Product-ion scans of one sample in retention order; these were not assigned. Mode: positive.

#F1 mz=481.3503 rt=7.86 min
481.346 <100>
479.401 <7>
479.344 <18>
478.352 <7>
465.361 <9>
464.390 <6>
462.400 <8>
447.408 <6>
442.287 <7>
441.334 <17>
421.315 <19>
417.373 <9>
393.246 <9>
390.313 <13>
387.303 <9>
375.318 <10>
364.317 <13>
325.240 <8>
315.177 <8>
307.232 <8>
279.189 <9>
279.168 <10>
265.239 <8>
260.165 <7>
248.141 <13>
207.085 <10>
203.172 <10>
185.156 <8>
181.153 <8>
180.184 <7>
173.113 <15>
147.100 <13>
145.094 <7>
136.123 <9>
126.055 <11>
97.098 <12>

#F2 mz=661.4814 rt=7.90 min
661.484 <100>
659.459 <12>
659.401 <10>
658.487 <7>
658.441 <5>
658.400 <5>
658.383 <4>
645.537 <4>
641.484 <4>
599.420 <5>
457.379 <6>
451.305 <4>
445.181 <6>
411.319 <4>
407.257 <3>
383.339 <3>
381.192 <4>
349.118 <3>
331.204 <5>
304.127 <4>
299.203 <4>
280.222 <3>
275.197 <4>
262.123 <3>
259.144 <4>
255.005 <4>
253.154 <4>
239.085 <4>
237.121 <3>
212.125 <6>
183.127 <4>
165.110 <4>
132.102 <4>
117.098 <5>
82.070 <4>
81.073 <4>

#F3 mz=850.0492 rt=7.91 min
847.591 <18>
847.537 <15>
847.482 <15>
808.988 <49>
807.994 <100>
807.871 <12>
750.342 <13>
675.942 <12>
655.974 <18>
554.009 <13>
534.274 <13>
501.303 <12>
471.962 <11>
471.937 <13>
465.385 <11>
431.905 <12>
415.367 <12>
413.375 <12>
413.335 <14>
370.318 <12>
365.155 <15>
359.952 <18>
355.280 <11>
339.934 <16>
335.276 <13>
328.863 <12>
313.088 <13>
299.926 <16>
295.228 <13>
257.939 <16>
248.923 <17>
238.138 <11>
236.921 <13>
228.904 <11>
175.105 <11>
168.058 <11>

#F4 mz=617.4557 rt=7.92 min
617.459 <100>
615.444 <7>
614.428 <4>
613.444 <2>
602.441 <2>
601.465 <2>
596.517 <2>
596.456 <2>
570.424 <2>
536.400 <2>
479.388 <3>
437.237 <2>
428.364 <4>
413.357 <2>
411.334 <4>
391.307 <3>
370.317 <3>
364.301 <3>
363.169 <2>
341.189 <3>
299.195 <5>
298.209 <3>
263.147 <2>
261.169 <2>
261.127 <2>
257.121 <2>
245.223 <2>
238.118 <2>
236.240 <3>
227.225 <2>
227.145 <2>
224.177 <2>
185.121 <2>
177.129 <2>
170.115 <2>
117.086 <3>

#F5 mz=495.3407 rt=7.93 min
495.340 <100>
493.294 <21>
477.351 <12>
477.306 <11>
477.273 <7>
459.389 <7>
455.346 <6>
452.367 <8>
443.352 <6>
437.339 <7>
437.303 <11>
411.256 <9>
389.296 <15>
348.232 <10>
319.213 <14>
317.290 <9>
317.185 <7>
311.271 <9>
308.199 <9>
295.216 <19>
261.229 <10>
257.146 <9>
256.124 <8>
244.155 <8>
242.163 <9>
237.220 <11>
233.080 <9>
232.211 <10>
191.000 <9>
181.041 <9>
165.132 <11>
163.104 <9>
135.121 <13>
133.087 <10>
97.061 <10>
95.064 <11>

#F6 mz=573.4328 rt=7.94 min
573.428 <100>
571.398 <3>
571.335 <1>
571.296 <1>
553.416 <2>
553.276 <1>
531.229 <1>
456.351 <1>
441.285 <2>
418.277 <1>
415.260 <1>
412.311 <2>
411.364 <2>
411.328 <2>
399.329 <2>
397.337 <2>
393.300 <1>
391.199 <2>
378.256 <1>
338.111 <1>
321.201 <2>
317.247 <1>
277.204 <2>
275.181 <1>
275.127 <1>
271.123 <1>
265.259 <2>
265.170 <2>
233.066 <1>
228.100 <2>
221.066 <2>
203.096 <1>
187.151 <2>
177.129 <2>
175.098 <1>
173.127 <2>

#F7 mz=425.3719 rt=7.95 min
425.369 <100>
409.360 <10>
408.362 <15>
407.368 <48>
406.316 <10>
287.234 <13>
283.236 <19>
269.228 <20>
260.964 <12>
255.205 <24>
247.240 <12>
245.222 <12>
243.214 <17>
232.220 <11>
231.175 <16>
230.201 <14>
227.182 <12>
218.205 <10>
217.181 <13>
215.177 <11>
213.147 <9>
207.164 <11>
203.176 <13>
189.160 <11>
188.152 <13>
187.152 <21>
175.145 <15>
161.130 <12>
159.121 <11>
149.132 <10>
149.094 <12>
144.074 <10>
137.057 <10>
127.072 <9>
121.097 <11>
95.081 <19>

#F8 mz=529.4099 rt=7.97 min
529.408 <100>
527.406 <2>
526.403 <2>
512.411 <4>
510.385 <2>
508.429 <2>
495.322 <2>
489.218 <2>
468.351 <2>
467.348 <3>
449.338 <3>
396.192 <2>
369.153 <1>
361.200 <2>
341.090 <2>
339.256 <2>
297.237 <2>
293.219 <2>
269.206 <2>
269.048 <2>
251.048 <1>
240.164 <1>
228.103 <2>
219.161 <1>
211.140 <2>
201.169 <2>
201.112 <2>
199.118 <2>
193.164 <2>
191.179 <2>
187.145 <2>
177.170 <2>
175.114 <1>
173.073 <2>
172.107 <2>
109.105 <3>

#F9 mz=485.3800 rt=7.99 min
485.379 <100>
483.516 <1>
483.368 <1>
483.339 <2>
469.272 <1>
466.003 <1>
465.359 <3>
449.408 <1>
447.403 <1>
425.297 <1>
421.340 <2>
417.284 <1>
411.329 <1>
400.203 <1>
384.294 <1>
371.335 <1>
360.335 <1>
357.165 <1>
339.252 <1>
337.288 <1>
327.276 <1>
308.819 <1>
297.242 <1>
293.203 <1>
273.261 <1>
271.140 <1>
263.063 <1>
258.138 <1>
238.106 <1>
229.144 <1>
207.113 <1>
207.083 <1>
206.201 <1>
151.135 <1>
149.088 <1>
119.074 <1>

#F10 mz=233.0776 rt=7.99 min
233.239 <19>
233.208 <6>
233.136 <18>
233.081 <100>
233.036 <12>

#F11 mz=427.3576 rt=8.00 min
425.349 <100>
408.317 <25>
347.359 <25>
325.345 <34>
301.266 <25>
275.206 <22>
271.189 <24>
263.231 <29>
263.119 <28>
259.154 <25>
239.176 <37>
225.164 <26>
223.162 <43>
222.130 <37>
217.198 <38>
207.177 <32>
205.188 <37>
202.153 <25>
191.179 <32>
189.161 <27>
189.110 <28>
187.089 <26>
178.132 <33>
177.171 <26>
167.074 <32>
163.156 <30>
162.139 <35>
159.122 <34>
149.062 <23>
137.132 <47>
127.114 <27>
121.078 <42>
120.094 <36>
119.083 <22>
97.071 <24>
95.088 <25>

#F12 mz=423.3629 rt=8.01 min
423.359 <100>
421.335 <8>
421.300 <6>
406.289 <6>
405.354 <17>
403.350 <9>
323.268 <5>
295.165 <5>
287.202 <5>
281.237 <5>
271.237 <14>
269.226 <17>
269.192 <9>
257.232 <8>
245.222 <6>
245.181 <6>
243.211 <16>
229.193 <9>
225.165 <6>
219.213 <6>
219.178 <9>
217.205 <7>
215.174 <9>
213.161 <10>
204.182 <6>
203.173 <10>
193.159 <6>
189.168 <8>
189.153 <7>
183.137 <8>
180.988 <6>
172.124 <10>
165.053 <5>
163.147 <9>
113.131 <6>
95.056 <6>

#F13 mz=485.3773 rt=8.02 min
485.382 <100>
483.346 <24>
483.310 <5>
482.424 <8>
482.361 <8>
470.383 <3>
470.340 <4>
469.370 <5>
465.398 <3>
447.356 <13>
447.264 <7>
447.224 <5>
446.357 <10>
445.303 <7>
443.281 <2>
428.326 <4>
427.362 <3>
427.304 <5>
394.341 <5>
355.146 <5>
337.305 <6>
301.076 <3>
284.787 <8>
269.184 <6>
265.241 <11>
257.190 <8>
251.105 <7>
249.114 <7>
229.183 <6>
219.201 <8>
209.087 <3>
181.108 <7>
171.089 <13>
135.121 <6>
132.101 <3>
97.098 <8>

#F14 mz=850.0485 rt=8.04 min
848.474 <13>
847.586 <25>
847.530 <19>
809.873 <12>
808.989 <16>
808.004 <100>
807.918 <21>
807.874 <14>
675.968 <18>
655.985 <15>
632.589 <9>
629.418 <10>
537.362 <9>
533.354 <9>
523.939 <14>
509.268 <12>
506.343 <11>
471.964 <13>
453.311 <9>
421.153 <9>
397.317 <11>
382.204 <10>
381.160 <10>
379.034 <9>
365.136 <14>
353.300 <13>
297.931 <9>
259.124 <9>
249.228 <8>
245.935 <24>
244.263 <8>
238.954 <12>
237.975 <9>
229.887 <9>
127.083 <10>
100.072 <12>

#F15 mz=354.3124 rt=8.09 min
354.309 <100>
349.322 <25>
333.310 <17>
332.311 <40>
331.306 <93>
319.265 <23>
315.289 <18>
313.279 <17>
303.277 <25>
285.258 <8>
253.205 <30>
149.094 <19>

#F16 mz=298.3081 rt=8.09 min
281.197 <62>
279.272 <55>
279.229 <35>
261.255 <35>
257.250 <55>
243.200 <54>
241.188 <71>
235.235 <54>
171.140 <65>
171.103 <41>
169.123 <71>
141.123 <69>
125.131 <82>
123.122 <100>
121.106 <52>
115.073 <40>
109.084 <69>
103.056 <56>

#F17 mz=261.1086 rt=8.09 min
215.219 <34>
95.084 <100>

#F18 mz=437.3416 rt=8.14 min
437.341 <100>
435.376 <5>
422.367 <5>
421.366 <7>
421.291 <7>
419.366 <12>
399.316 <7>
396.298 <6>
395.308 <5>
345.349 <6>
312.203 <6>
310.267 <7>
309.243 <7>
301.215 <6>
301.189 <5>
299.197 <4>
299.157 <5>
297.247 <4>
294.247 <4>
293.295 <4>
277.216 <8>
269.191 <7>
262.152 <7>
261.248 <6>
253.165 <5>
241.194 <14>
238.159 <4>
235.168 <6>
233.146 <5>
213.118 <5>
185.085 <5>
177.169 <6>
170.079 <8>
134.111 <5>
125.098 <6>
109.103 <6>

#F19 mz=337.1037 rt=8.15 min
337.106 <100>
335.261 <5>
335.153 <4>
319.293 <4>
318.280 <2>
302.250 <2>
297.219 <2>
199.823 <1>
198.178 <4>
128.950 <2>

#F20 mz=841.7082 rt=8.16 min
839.551 <5>
839.505 <3>
443.338 <5>
442.366 <25>
441.371 <100>
402.347 <7>
401.344 <51>
383.329 <5>
287.238 <11>
233.196 <3>

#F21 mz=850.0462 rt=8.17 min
848.512 <14>
847.600 <36>
847.522 <13>
847.464 <17>
846.729 <13>
846.600 <15>
812.630 <12>
808.008 <100>
685.491 <12>
676.989 <23>
675.993 <30>
523.974 <13>
505.346 <18>
471.823 <15>
457.269 <13>
423.222 <12>
404.371 <12>
402.351 <29>
401.343 <49>
401.280 <14>
393.350 <12>
354.218 <18>
353.267 <16>
347.869 <12>
323.239 <19>
321.238 <13>
319.917 <18>
311.244 <12>
299.925 <20>
266.116 <17>
238.921 <14>
225.942 <15>
216.102 <14>
211.143 <18>
189.937 <11>
155.086 <12>

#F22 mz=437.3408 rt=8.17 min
435.341 <100>
422.322 <46>
421.359 <72>
421.332 <53>
420.353 <42>
420.195 <86>
419.340 <78>
419.275 <49>
395.303 <31>
386.069 <44>
379.203 <64>
374.358 <31>
321.236 <43>
301.207 <53>
290.331 <28>
287.180 <57>
281.186 <69>
279.229 <22>
277.193 <37>
265.222 <54>
265.144 <59>
258.150 <80>
251.269 <21>
231.189 <72>
227.141 <48>
215.090 <65>
201.165 <62>
185.132 <85>
177.168 <75>
173.130 <40>
171.067 <42>
156.932 <59>
139.136 <40>
110.096 <60>
98.987 <52>
95.077 <53>

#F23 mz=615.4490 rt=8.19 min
615.453 <93>
613.472 <100>
612.459 <16>
600.391 <11>
600.352 <13>
595.500 <11>
594.524 <11>
580.449 <12>
580.110 <14>
551.403 <12>
469.377 <13>
437.352 <11>
431.014 <12>
425.349 <14>
337.230 <11>
333.259 <11>
333.209 <17>
329.244 <17>
317.207 <12>
317.178 <14>
297.244 <20>
277.215 <11>
261.133 <21>
250.216 <12>
228.025 <14>
221.171 <12>
212.176 <11>
191.054 <11>
189.104 <15>
169.125 <12>
157.099 <14>
131.068 <11>
129.125 <16>
125.098 <11>
113.094 <12>
96.082 <16>

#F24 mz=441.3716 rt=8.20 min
441.367 <100>
439.353 <8>
426.333 <5>
424.366 <11>
423.386 <6>
423.350 <14>
421.362 <5>
407.388 <6>
401.278 <5>
393.369 <5>
371.303 <5>
365.330 <5>
358.319 <6>
305.237 <5>
299.263 <9>
288.227 <8>
287.235 <16>
277.223 <5>
269.213 <5>
257.232 <8>
251.193 <7>
238.262 <7>
237.002 <8>
235.175 <8>
219.164 <5>
183.143 <6>
183.094 <5>
178.171 <5>
177.152 <6>
177.093 <6>
175.148 <6>
173.134 <5>
149.084 <6>
97.104 <7>
95.085 <15>
92.063 <7>

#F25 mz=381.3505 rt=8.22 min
381.347 <100>
371.702 <4>
361.239 <4>
315.304 <6>
301.215 <3>
287.277 <4>
283.189 <5>
261.107 <5>
255.215 <4>
253.154 <3>
242.204 <5>
242.179 <4>
241.190 <11>
215.179 <4>
213.164 <6>
203.179 <4>
189.168 <6>
187.148 <4>
185.013 <5>
179.190 <3>
177.169 <4>
171.120 <5>
161.128 <4>
160.125 <4>
159.112 <13>
157.091 <9>
147.117 <4>
145.097 <21>
139.111 <4>
135.123 <3>
133.105 <16>
131.082 <4>
109.099 <5>
107.089 <3>
105.066 <4>
91.056 <8>

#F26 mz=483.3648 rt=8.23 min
483.367 <100>
481.390 <8>
481.334 <7>
467.436 <4>
466.407 <6>
448.398 <4>
427.335 <7>
394.317 <3>
379.305 <4>
355.298 <3>
354.252 <4>
340.276 <3>
299.267 <6>
299.226 <3>
293.205 <3>
281.251 <4>
279.223 <3>
278.221 <4>
273.241 <5>
272.239 <4>
263.241 <4>
251.156 <5>
246.240 <5>
245.236 <5>
245.218 <3>
242.155 <4>
229.125 <4>
205.208 <3>
189.090 <4>
188.134 <4>
185.150 <4>
161.086 <7>
138.147 <4>
133.102 <4>
121.101 <4>
109.092 <5>

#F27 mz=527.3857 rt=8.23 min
527.386 <100>
525.414 <41>
525.378 <25>
524.853 <17>
524.361 <24>
509.375 <24>
490.363 <17>
488.328 <14>
487.262 <16>
484.340 <16>
463.345 <14>
434.945 <12>
423.369 <17>
409.317 <15>
347.310 <13>
347.234 <18>
341.289 <20>
340.328 <15>
335.120 <14>
298.219 <17>
295.184 <17>
291.196 <16>
283.257 <12>
273.187 <13>
270.217 <11>
253.183 <11>
251.124 <15>
245.131 <15>
228.233 <12>
227.118 <34>
202.919 <16>
173.075 <13>
162.092 <18>
159.142 <18>
133.083 <17>
118.068 <11>

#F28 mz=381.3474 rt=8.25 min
381.342 <100>
379.243 <20>
363.349 <6>
341.670 <3>
295.231 <10>
288.278 <12>
261.257 <14>
253.214 <7>
242.195 <24>
239.115 <3>
207.187 <23>
187.118 <17>
159.119 <13>
147.123 <10>
145.965 <6>
145.156 <5>
145.130 <6>
145.092 <27>
136.119 <14>
135.120 <17>
134.109 <16>
133.087 <16>
131.085 <23>
127.061 <16>
113.069 <11>
111.043 <18>
98.983 <16>
97.105 <20>
95.083 <13>
93.063 <22>
81.067 <14>

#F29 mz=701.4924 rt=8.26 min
699.492 <96>
699.467 <100>
698.890 <59>
698.485 <38>
698.427 <45>
697.558 <41>
540.452 <51>
529.366 <39>
523.167 <41>
500.329 <38>
476.243 <66>
443.351 <45>
419.215 <42>
416.231 <47>
409.352 <47>
409.311 <43>
397.227 <40>
385.064 <39>
349.180 <60>
319.213 <50>
313.265 <47>
310.996 <42>
305.255 <45>
283.010 <82>
240.029 <45>
237.119 <41>
227.198 <40>
227.137 <83>
213.110 <43>
211.036 <52>
199.060 <64>
184.062 <52>
169.153 <41>
136.113 <40>
125.098 <50>
89.057 <52>

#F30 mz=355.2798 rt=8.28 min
353.366 <35>
353.282 <55>
333.298 <32>
332.300 <77>
331.291 <75>
331.243 <72>
309.251 <37>
301.213 <63>
300.282 <17>
299.258 <100>
271.209 <38>
125.128 <39>

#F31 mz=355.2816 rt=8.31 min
355.286 <100>
353.341 <17>
353.324 <17>
353.238 <4>
353.151 <11>
338.343 <7>
295.280 <8>
240.240 <11>
182.070 <13>
181.156 <8>
168.018 <10>
97.094 <11>

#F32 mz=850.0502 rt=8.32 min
850.049 <35>
847.640 <11>
847.573 <25>
846.585 <12>
809.047 <14>
808.978 <14>
808.094 <13>
808.004 <100>
807.852 <13>
807.435 <10>
778.394 <10>
676.986 <9>
675.979 <17>
656.983 <14>
581.349 <12>
561.350 <10>
471.953 <10>
431.888 <10>
421.342 <10>
411.929 <11>
391.327 <12>
391.202 <10>
364.251 <9>
328.966 <17>
323.289 <12>
320.334 <9>
297.950 <10>
283.162 <10>
248.916 <17>
246.134 <11>
221.956 <11>
191.108 <14>
187.051 <15>
185.106 <10>
175.078 <13>
121.106 <12>

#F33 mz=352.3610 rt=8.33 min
352.357 <100>
348.797 <4>
333.338 <13>
308.889 <9>
286.223 <10>
267.108 <9>
212.205 <20>
205.192 <6>
155.182 <14>
100.871 <5>
98.987 <13>

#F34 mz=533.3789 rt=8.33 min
533.372 <100>
531.382 <48>
531.339 <27>
531.273 <11>
530.532 <7>
530.248 <10>
520.481 <9>
513.329 <7>
479.280 <13>
451.284 <9>
413.344 <5>
384.264 <12>
383.272 <14>
375.327 <13>
362.310 <10>
349.180 <12>
342.327 <13>
321.272 <11>
313.186 <5>
310.234 <10>
282.271 <4>
279.229 <14>
277.149 <13>
264.277 <12>
254.241 <14>
251.134 <9>
238.180 <12>
228.058 <14>
215.133 <13>
205.089 <15>
204.056 <9>
195.121 <18>
195.102 <12>
177.115 <12>
173.124 <17>
163.121 <10>

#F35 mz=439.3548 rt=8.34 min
439.350 <100>
437.341 <18>
424.381 <5>
423.337 <7>
422.361 <7>
422.279 <6>
421.351 <9>
419.348 <4>
419.324 <4>
405.251 <7>
393.361 <5>
327.234 <8>
301.228 <5>
273.265 <7>
264.270 <6>
261.224 <4>
260.163 <8>
253.261 <5>
241.196 <7>
235.167 <5>
219.145 <5>
213.161 <6>
208.218 <5>
207.166 <6>
205.161 <5>
203.178 <6>
201.138 <4>
191.177 <6>
191.100 <4>
189.109 <5>
188.157 <5>
183.134 <7>
163.153 <7>
137.140 <7>
123.085 <6>
121.101 <6>

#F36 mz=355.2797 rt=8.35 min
355.282 <100>
353.351 <11>
313.303 <34>
312.334 <16>
312.287 <9>
297.231 <16>
199.891 <5>
187.073 <12>
167.119 <18>

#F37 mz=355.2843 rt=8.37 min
321.330 <36>
316.927 <13>
314.339 <46>
313.345 <34>
313.313 <69>
312.325 <100>
311.231 <30>
270.279 <36>
170.083 <28>
154.112 <78>
141.081 <50>
99.887 <13>
95.080 <32>

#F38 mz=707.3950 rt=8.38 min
707.390 <100>
705.535 <20>
705.468 <26>
704.478 <20>
703.467 <20>
591.347 <19>
557.290 <17>
542.379 <16>
541.398 <19>
484.353 <22>
483.350 <19>
429.204 <18>
425.252 <18>
377.228 <23>
365.117 <22>
342.221 <18>
319.250 <23>
309.223 <18>
291.224 <20>
291.194 <25>
247.047 <17>
239.180 <19>
233.162 <28>
231.131 <18>
207.150 <16>
204.160 <24>
175.131 <72>
158.129 <16>
157.121 <25>
157.108 <19>
147.113 <18>
145.087 <16>
131.068 <17>
117.094 <44>
101.067 <19>
99.076 <22>

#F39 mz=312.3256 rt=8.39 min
312.324 <100>
293.197 <4>
229.029 <7>
187.146 <5>
186.187 <9>
175.091 <3>
173.098 <6>
149.057 <3>
145.100 <5>
95.091 <6>

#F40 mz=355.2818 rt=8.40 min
355.278 <100>
336.352 <10>
314.302 <4>
313.756 <2>
313.086 <4>
312.680 <5>
311.129 <4>
281.210 <5>
277.263 <7>
186.136 <6>
182.189 <13>

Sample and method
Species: Homo sapiens
Acquired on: maXis
Method: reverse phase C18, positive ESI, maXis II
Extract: 80% methanol
Treatment: decomposition of donor body outdoors
Material: skin swab
Clinical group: deceased
Data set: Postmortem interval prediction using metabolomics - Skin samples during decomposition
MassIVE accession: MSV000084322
